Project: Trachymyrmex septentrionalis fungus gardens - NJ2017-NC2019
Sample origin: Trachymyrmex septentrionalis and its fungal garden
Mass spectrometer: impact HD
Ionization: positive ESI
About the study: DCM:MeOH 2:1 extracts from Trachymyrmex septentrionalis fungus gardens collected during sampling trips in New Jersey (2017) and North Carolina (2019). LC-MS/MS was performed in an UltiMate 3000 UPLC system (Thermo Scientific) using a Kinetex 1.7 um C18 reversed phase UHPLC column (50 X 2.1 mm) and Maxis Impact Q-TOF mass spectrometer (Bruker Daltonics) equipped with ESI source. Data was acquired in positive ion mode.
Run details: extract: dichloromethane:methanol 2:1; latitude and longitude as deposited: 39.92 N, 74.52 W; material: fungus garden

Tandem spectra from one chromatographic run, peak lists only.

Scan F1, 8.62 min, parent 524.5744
268.2873 [390]
269.2910 [67]
272.2821 [59]
296.3202 [372]
297.3243 [104]
300.3149 [53]
506.5631 [88]
507.5666 [27]
522.5947 [477]
524.5750 [1000]

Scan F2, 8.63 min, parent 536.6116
256.2486 [16]
281.2858 [14]
282.2672 [105]
283.2667 [21]
284.2811 [19]
284.3193 [31]
299.2951 [33]
311.2834 [16]
534.5907 [15]
536.6110 [1000]

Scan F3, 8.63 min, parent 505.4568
109.0765 [19]
284.3167 [19]
437.1873 [18]
502.4266 [17]
503.3062 [29]
503.3450 [38]
503.4385 [283]
503.5192 [21]
505.4557 [1000]

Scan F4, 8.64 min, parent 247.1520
83.0312 [36]
107.0324 [70]
124.0614 [1000]
125.0651 [35]
148.0643 [190]
165.0935 [109]

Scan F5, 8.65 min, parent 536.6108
256.2482 [21]
281.2838 [36]
282.2670 [166]
283.2679 [24]
284.2822 [14]
284.3190 [21]
299.2935 [31]
311.2819 [16]
534.5034 [12]
536.6114 [1000]

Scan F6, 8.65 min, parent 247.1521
83.0299 [48]
107.0331 [118]
124.0613 [1000]
125.0655 [35]
148.0647 [193]
165.0936 [102]
166.0953 [25]
189.0915 [42]
228.2185 [24]

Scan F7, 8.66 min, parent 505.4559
256.2859 [30]
485.4861 [31]
502.4120 [26]
502.4611 [39]
503.2592 [40]
503.3014 [36]
503.3296 [58]
503.4395 [414]
503.5055 [38]
505.4582 [1000]

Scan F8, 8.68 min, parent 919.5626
476.2513 [141]
563.2604 [170]
578.2871 [353]
591.2597 [728]
592.2636 [277]
622.2775 [249]
677.2965 [203]
678.2974 [147]
901.5513 [228]
919.5608 [1000]

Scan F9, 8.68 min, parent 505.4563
109.0750 [34]
251.1175 [35]
256.2904 [30]
284.3193 [78]
437.1846 [39]
502.4515 [47]
502.4879 [47]
503.2950 [65]
503.4391 [341]
505.4561 [1000]

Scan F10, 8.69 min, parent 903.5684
492.2527 [116]
519.2398 [161]
520.2448 [394]
521.2458 [112]
575.2620 [153]
606.2825 [483]
607.2852 [138]
885.5567 [405]
886.5639 [418]
903.5663 [1000]

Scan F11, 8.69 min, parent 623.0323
351.9549 [108]
393.9636 [208]
413.9681 [117]
455.9815 [204]
475.9879 [203]
477.9856 [330]
540.0048 [877]
558.0129 [254]
620.7068 [272]
623.0315 [1000]

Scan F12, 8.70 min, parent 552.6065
282.3044 [25]
296.3200 [631]
297.3236 [136]
300.3155 [63]
301.3187 [15]
534.5966 [90]
535.5987 [40]
550.6270 [62]
552.6060 [1000]

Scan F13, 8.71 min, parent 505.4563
95.0562 [22]
256.2904 [29]
437.1862 [30]
502.3275 [25]
502.4565 [52]
503.2968 [28]
503.4120 [32]
503.4443 [64]
505.4567 [1000]

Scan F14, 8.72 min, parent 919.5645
531.2366 [126]
578.2833 [178]
591.2591 [968]
592.2638 [404]
622.2804 [157]
677.3002 [369]
678.3085 [159]
901.5532 [170]
902.5469 [127]
919.5646 [1000]

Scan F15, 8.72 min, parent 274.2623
88.0457 [110]
106.0593 [88]
204.0771 [45]
212.2234 [83]
230.2356 [43]
254.2362 [77]
256.2516 [142]
257.2538 [38]
274.2614 [1000]

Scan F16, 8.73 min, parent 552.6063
268.2868 [16]
282.3043 [21]
296.3199 [615]
297.3235 [144]
298.3250 [17]
300.3159 [57]
534.5967 [77]
535.5972 [38]
550.6273 [60]
552.6064 [1000]

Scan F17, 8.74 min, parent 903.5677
492.2471 [88]
519.2339 [94]
520.2438 [373]
521.2471 [92]
575.2674 [109]
606.2833 [349]
607.2855 [129]
885.5552 [293]
886.5613 [336]
903.5688 [1000]

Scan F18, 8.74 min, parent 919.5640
531.2366 [167]
578.2907 [189]
591.2586 [802]
592.2613 [330]
622.2777 [190]
677.3008 [347]
678.3075 [155]
901.5513 [150]
917.5669 [129]
919.5646 [1000]

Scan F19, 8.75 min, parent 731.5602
319.2150 [170]
320.2177 [61]
321.2305 [55]
431.2871 [73]
433.3028 [1000]
434.3057 [361]
435.3094 [55]
728.5562 [55]
729.5443 [634]
731.5591 [743]

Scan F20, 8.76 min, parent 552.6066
282.3036 [25]
296.3200 [601]
297.3236 [152]
298.3279 [16]
300.3163 [48]
324.3519 [18]
534.5959 [87]
535.5984 [43]
550.6245 [50]
552.6060 [1000]

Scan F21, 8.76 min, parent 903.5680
520.2443 [400]
521.2479 [100]
575.2628 [228]
606.2847 [360]
607.2855 [127]
661.3050 [177]
885.5577 [289]
886.5605 [275]
887.5606 [102]
903.5665 [1000]

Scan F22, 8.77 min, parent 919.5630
503.2406 [114]
531.2374 [93]
578.2913 [84]
591.2591 [1000]
592.2634 [378]
659.2883 [113]
677.3002 [303]
678.3069 [182]
902.5588 [116]
919.5620 [774]

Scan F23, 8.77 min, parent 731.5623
319.2161 [122]
431.2890 [94]
433.3033 [1000]
434.3059 [332]
435.3104 [70]
687.4425 [73]
728.5341 [95]
728.6331 [79]
729.5438 [720]
731.5603 [963]

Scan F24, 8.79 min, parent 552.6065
268.2883 [11]
282.3040 [24]
296.3200 [561]
297.3236 [133]
300.3162 [58]
534.5942 [89]
535.5980 [43]
550.6282 [60]
552.6066 [1000]

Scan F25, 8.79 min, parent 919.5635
503.2404 [123]
531.2376 [130]
559.2336 [126]
591.2609 [1000]
592.2625 [472]
659.2871 [114]
677.2972 [460]
678.2996 [199]
917.5425 [118]
919.5646 [612]

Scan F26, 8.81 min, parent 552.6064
268.2866 [17]
282.3031 [20]
296.3201 [589]
297.3229 [148]
300.3148 [58]
301.3188 [17]
534.5955 [94]
535.5974 [35]
550.6260 [62]
552.6055 [1000]

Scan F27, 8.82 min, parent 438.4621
144.1170 [17]
237.0927 [9]
251.1129 [14]
349.1798 [10]
380.4203 [16]
396.4104 [53]
397.4153 [12]
436.3856 [9]
438.4612 [1000]

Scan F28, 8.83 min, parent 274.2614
88.0444 [106]
102.0649 [42]
106.0555 [73]
205.0860 [42]
212.2202 [117]
254.2370 [86]
256.2507 [223]
274.2605 [1000]

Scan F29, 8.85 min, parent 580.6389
268.2888 [52]
296.3217 [220]
297.3268 [53]
300.3147 [39]
324.3528 [222]
325.3562 [64]
352.3842 [44]
562.6242 [68]
578.6229 [68]
580.6384 [1000]

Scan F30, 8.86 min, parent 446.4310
428.4200 [1000]
429.4244 [438]
430.4260 [82]
432.4541 [25]
444.4165 [115]
446.4316 [93]
